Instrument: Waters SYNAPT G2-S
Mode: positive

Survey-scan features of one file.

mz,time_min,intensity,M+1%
550.3418,0.36,4.5e3,-
473.2629,0.36,4.3e3,-
576.4821,0.36,3.8e3,41
465.3410,0.36,3.8e3,-
98.9616,0.36,3.7e3,-
246.8618,0.36,3.7e3,-
423.3300,0.36,3.6e3,-
722.5045,0.36,3.4e3,-
621.3699,0.36,3.3e3,-
790.5499,0.36,3.3e3,43
533.3153,0.36,3.1e3,54
814.4983,0.36,3.0e3,-
590.4235,0.36,3.0e3,-
637.3039,0.36,2.9e3,-
443.3505,0.36,2.9e3,-
546.3982,0.36,2.8e3,-
634.4506,0.36,2.8e3,-
489.2895,0.36,2.8e3,-
549.4133,0.36,2.7e3,-
593.4391,0.36,2.6e3,58
555.3527,0.36,2.6e3,-
506.3153,0.36,2.6e3,-
920.6477,0.36,2.6e3,-
721.5041,0.36,2.5e3,-
637.9678,0.36,2.5e3,-
440.8121,0.36,2.5e3,-
681.4925,0.36,2.5e3,68
964.6761,0.36,2.4e3,-
240.8859,0.36,2.4e3,-
540.4604,0.36,2.4e3,-
880.6177,0.36,2.4e3,-
557.4115,0.36,2.3e3,-
445.2639,0.36,2.2e3,-
622.3689,0.36,2.2e3,-
511.3265,0.36,2.2e3,-
186.9002,0.36,2.2e3,-
458.7864,0.36,2.2e3,-
139.9879,0.36,2.2e3,-
156.8898,0.36,2.2e3,-
489.3129,0.36,2.1e3,-
265.1635,0.36,2.1e3,-
709.4214,0.36,2.1e3,-
471.3399,0.36,2.1e3,-
421.3145,0.36,2.0e3,-
430.3881,0.36,2.0e3,-
383.1283,0.36,2.0e3,-
436.7738,0.36,1.9e3,-
561.8878,0.36,1.9e3,-
584.4020,0.36,1.8e3,-
517.8617,0.36,1.8e3,-
493.3513,0.36,1.8e3,-
418.7999,0.36,1.7e3,-
725.5186,0.36,1.7e3,-
502.8125,0.36,1.7e3,-
421.2532,0.36,1.7e3,-
675.4653,0.36,1.6e3,-
194.9355,0.36,1.5e3,-
100.9569,0.36,1.5e3,-
105.0701,0.36,1.5e3,-
455.3333,0.36,1.3e3,-
228.2686,0.38,7.4e4,16
241.1101,0.38,6.7e4,13
752.5863,0.38,5.1e4,46
256.2996,0.38,5.0e4,19
708.5603,0.38,4.9e4,42
796.6123,0.38,4.0e4,46
664.5343,0.38,3.4e4,40
453.1665,0.38,3.3e4,27
840.6386,0.38,2.6e4,50
288.2891,0.38,2.2e4,19
269.0991,0.38,2.2e4,19
616.4610,0.38,2.1e4,32
570.4196,0.38,2.1e4,47
660.4871,0.38,2.0e4,33
572.4350,0.38,2.0e4,32
415.2106,0.38,2.0e4,29
284.3310,0.38,1.8e4,20
244.2634,0.38,1.7e4,18
526.3934,0.38,1.7e4,41
704.5130,0.38,1.7e4,39
123.0554,0.38,1.6e4,-
528.4093,0.38,1.6e4,30
884.6647,0.38,1.5e4,49
658.4722,0.38,1.4e4,51
520.3320,0.38,1.3e4,35
371.2267,0.38,1.3e4,20
415.2525,0.38,1.2e4,25
608.3866,0.38,1.2e4,37
476.3053,0.38,1.2e4,32
748.5395,0.38,1.1e4,46
459.2796,0.38,1.1e4,-
133.0860,0.38,1.0e4,-
316.3204,0.38,9.7e3,23
119.0858,0.38,9.6e3,-
503.3049,0.38,9.4e3,36
327.2016,0.38,9.0e3,18
381.2967,0.38,8.4e3,25
547.3297,0.38,8.3e3,43
445.3665,0.38,8.1e3,35
432.2789,0.38,7.6e3,27
272.2944,0.38,7.5e3,-
928.6906,0.38,7.4e3,59
591.3554,0.38,7.3e3,40
263.0917,0.38,6.9e3,-
411.3614,0.38,6.8e3,32
427.3562,0.38,6.5e3,42
305.1565,0.38,6.5e3,-
652.4090,0.38,6.3e3,40
177.1123,0.38,6.0e3,-
295.1941,0.38,6.0e3,-
682.4195,0.38,6.0e3,43
516.2422,0.38,5.6e3,45
261.1304,0.38,5.4e3,-
323.2253,0.38,5.4e3,-
316.9288,0.38,5.2e3,-
647.4111,0.38,4.9e3,51
696.4353,0.38,4.5e3,47
509.3673,0.38,4.4e3,-
339.1982,0.38,4.3e3,-
89.0600,0.38,4.3e3,-
443.2666,0.38,4.2e3,-
641.4405,0.38,4.2e3,46
388.2527,0.38,4.1e3,-
553.3916,0.38,4.1e3,48
311.1664,0.38,4.0e3,-
511.3822,0.38,3.9e3,-
352.1931,0.38,3.9e3,-
440.3573,0.38,3.9e3,-
250.1777,0.38,3.9e3,-
489.2090,0.38,3.9e3,-
665.3952,0.38,3.9e3,46
577.3416,0.38,3.8e3,55
217.1039,0.38,3.7e3,-
467.3568,0.38,3.7e3,-
836.5912,0.38,3.7e3,55
332.3309,0.38,3.7e3,-
380.2238,0.38,3.6e3,-
221.1381,0.38,3.5e3,-
505.1822,0.38,3.3e3,-
283.1742,0.38,3.2e3,-
533.3635,0.38,3.1e3,-
555.2969,0.38,3.1e3,-
318.9264,0.38,3.1e3,-
284.2942,0.38,3.0e3,-
413.3761,0.38,3.0e3,-
266.1719,0.38,3.0e3,-
823.3122,0.38,2.9e3,-
740.4615,0.38,2.9e3,52
511.2712,0.38,2.9e3,-
839.2863,0.38,2.9e3,56
440.2107,0.38,2.8e3,-
353.2656,0.38,2.8e3,-
285.0939,0.38,2.7e3,-
365.1573,0.38,2.7e3,-
265.0891,0.38,2.6e3,-
637.3887,0.38,2.5e3,-
490.2848,0.38,2.5e3,-
441.3174,0.38,2.5e3,-
335.1662,0.38,2.4e3,-
593.3647,0.38,2.4e3,-
409.3446,0.38,2.4e3,-
226.1800,0.38,2.4e3,-
480.8000,0.38,2.3e3,-
539.8738,0.38,2.2e3,100
431.3506,0.38,2.2e3,-
784.4870,0.38,2.2e3,-
368.4248,0.38,2.2e3,-
180.1742,0.38,2.1e3,-
775.4268,0.38,2.1e3,-
678.4763,0.38,2.1e3,-
876.6219,0.38,2.1e3,-
599.3780,0.38,2.0e3,-
702.5323,0.38,2.0e3,-
687.4861,0.38,2.0e3,-
467.2457,0.38,1.9e3,-
462.8265,0.38,1.9e3,-
83.0858,0.38,1.9e3,-
1016.7444,0.38,1.9e3,-
858.5241,0.38,1.9e3,-
457.2718,0.38,1.9e3,-
1008.7027,0.38,1.9e3,-
828.5136,0.38,1.9e3,-
731.5112,0.38,1.8e3,-
467.2985,0.38,1.8e3,-
324.1947,0.38,1.8e3,-
753.4448,0.38,1.7e3,-
623.4511,0.38,1.7e3,-
179.0636,0.38,1.7e3,-
515.3646,0.38,1.7e3,-
304.2848,0.38,1.7e3,-
163.1484,0.38,1.7e3,-
631.4154,0.38,1.7e3,-
630.4761,0.38,1.7e3,-
667.4766,0.38,1.6e3,-
399.2395,0.38,1.6e3,-
135.1170,0.38,1.5e3,-
413.3412,0.38,1.5e3,-
423.2198,0.38,1.5e3,-
502.3727,0.38,1.5e3,-
159.1168,0.38,1.4e3,-
848.5126,0.38,1.4e3,-
198.1850,0.38,1.3e3,-
227.2004,0.40,5.0e4,15
341.3046,0.40,2.7e4,22
437.1925,0.40,2.2e4,27
309.2782,0.40,2.2e4,24
625.4636,0.40,1.8e4,50
669.4899,0.40,1.7e4,52
338.3413,0.40,1.6e4,28
713.5154,0.40,1.4e4,65
757.5412,0.40,1.1e4,64
313.2733,0.40,1.0e4,24
581.4376,0.40,1.0e4,48
531.3491,0.40,9.3e3,32
487.3229,0.40,9.1e3,-
801.5677,0.40,7.2e3,79
349.1829,0.40,6.8e3,-
393.2086,0.40,6.8e3,-
575.3752,0.40,6.6e3,40
437.2343,0.40,6.5e3,-
443.2966,0.40,6.3e3,30
729.4906,0.40,6.2e3,49
685.4660,0.40,6.1e3,38
271.2626,0.40,5.8e3,-
619.4018,0.40,5.7e3,-
429.3713,0.40,5.6e3,39
97.9688,0.40,5.5e3,-
569.3130,0.40,5.4e3,-
635.3806,0.40,5.4e3,56
525.2865,0.40,5.2e3,-
773.5165,0.40,5.2e3,54
481.2608,0.40,5.1e3,-
845.5945,0.40,4.5e3,83
597.4167,0.40,4.4e3,58
311.2934,0.40,4.4e3,-
599.4317,0.40,4.2e3,57
817.5413,0.40,4.2e3,52
167.9935,0.40,4.2e3,-
621.4163,0.40,4.1e3,50
577.3902,0.40,3.9e3,-
395.2053,0.40,3.7e3,-
643.4587,0.40,3.6e3,53
613.3393,0.40,3.6e3,-
399.2696,0.40,3.4e3,-
687.3756,0.40,3.3e3,-
643.3501,0.40,3.3e3,-
555.4092,0.40,3.3e3,-
709.4681,0.40,3.3e3,-
460.2695,0.40,3.3e3,-
489.3379,0.40,3.3e3,-
332.1914,0.40,3.0e3,-
861.5682,0.40,2.9e3,-
681.4144,0.40,2.9e3,-
106.0289,0.40,2.9e3,-
679.4051,0.40,2.9e3,55
599.3233,0.40,2.8e3,-
549.3384,0.40,2.8e3,-
657.3644,0.40,2.8e3,-
497.2347,0.40,2.6e3,-
351.2016,0.40,2.6e3,-
445.3121,0.40,2.5e3,-
731.4013,0.40,2.5e3,-
707.4532,0.40,2.4e3,-
753.4947,0.40,2.3e3,-
890.6273,0.40,2.3e3,-
365.1052,0.40,2.2e3,-
485.3469,0.40,2.2e3,-
402.3571,0.40,2.1e3,-
325.2734,0.40,2.1e3,-
725.4418,0.40,1.9e3,-
615.4211,0.40,1.9e3,-
321.3147,0.40,1.8e3,-
615.9554,0.40,1.8e3,-
635.4666,0.40,1.7e3,-
175.1479,0.40,1.7e3,-
173.1324,0.40,1.7e3,-
95.0856,0.40,1.6e3,-
310.3099,0.40,1.6e3,-
543.3874,0.40,1.5e3,-
381.3507,0.40,1.5e3,-
679.4881,0.40,1.4e3,-
428.2600,0.40,1.4e3,-
556.4558,0.40,1.2e3,-
685.4343,0.41,1.3e4,49
607.3896,0.41,9.6e3,-
299.2938,0.41,7.5e3,31
551.3277,0.41,3.1e3,-
537.4122,0.41,3.0e3,-
265.2522,0.41,2.7e3,-
637.4683,0.41,2.5e3,-
379.7029,0.41,2.5e3,-
889.6202,0.41,2.5e3,-
723.4325,0.41,2.2e3,-
495.2647,0.41,2.1e3,-
247.2415,0.41,1.6e3,-
383.3663,0.41,1.5e3,-
283.2626,0.41,1.5e3,-
568.4925,0.41,1.4e3,-
663.4520,0.43,4.3e4,43
397.3820,0.43,3.4e4,29
701.4076,0.43,1.9e4,45
395.3664,0.43,1.2e4,33
371.7165,0.43,2.7e3,72
312.3257,0.43,2.7e3,-
666.4496,0.43,2.1e3,-
515.4117,0.43,1.9e3,-
653.4558,0.43,1.8e3,-
537.3931,0.45,6.3e3,31
648.4593,0.45,1.5e3,-
406.1714,0.47,2.1e3,-
647.4565,0.47,1.7e3,-
392.1558,0.47,1.7e3,-
420.1861,0.47,8.4e2,-
553.3676,0.48,3.6e3,55
615.4988,0.48,1.7e3,49
162.1020,0.52,1.3e3,-
209.1904,0.54,7.1e2,-
193.1064,0.54,6.9e2,-
135.0801,0.54,5.9e2,-
249.1838,0.55,5.6e2,-
613.0564,0.55,5.3e2,-
441.7994,0.55,4.1e2,-
220.1555,0.57,6.2e2,-
549.4854,0.57,4.4e2,-
425.3265,0.57,4.1e2,-
577.5161,0.57,3.9e2,-
551.6300,0.59,3.9e2,-
428.3705,0.59,3.7e2,-
114.9651,0.60,5.2e2,-
147.0313,0.60,4.8e2,-
258.0764,0.60,4.7e2,-
115.0545,0.60,4.6e2,-
218.9275,0.62,7.1e2,-
220.1160,0.62,5.8e2,-
293.1070,0.62,5.2e2,-
385.1752,0.64,5.1e2,-
125.9862,0.64,4.3e2,-
184.8850,0.67,9.8e2,-
183.1607,0.67,7.0e2,-
167.0923,0.67,6.0e2,-
217.1195,0.67,5.8e2,-
95.0854,0.67,5.8e2,-
124.0506,0.67,5.8e2,-
94.0654,0.67,5.3e2,-
845.6930,0.67,4.4e2,-
399.3244,0.67,3.1e2,-
435.1980,0.69,4.7e2,-
133.0754,0.69,3.8e2,-
495.2402,0.69,3.6e2,-
231.1346,0.71,6.2e2,-
831.6814,0.72,9.7e2,-
233.0806,0.72,6.5e2,-
205.1447,0.72,4.1e2,-
270.9172,0.74,5.9e2,-
146.0027,0.74,4.5e2,-
125.9641,0.74,3.6e2,-
475.2332,0.74,3.5e2,-
322.1786,0.78,4.8e2,-
183.1236,0.78,3.9e2,-
210.1345,0.79,4.8e2,-
785.2765,0.79,3.5e2,-
237.1829,0.79,3.5e2,-
138.9507,0.79,3.2e2,-
139.0868,0.83,4.6e2,-
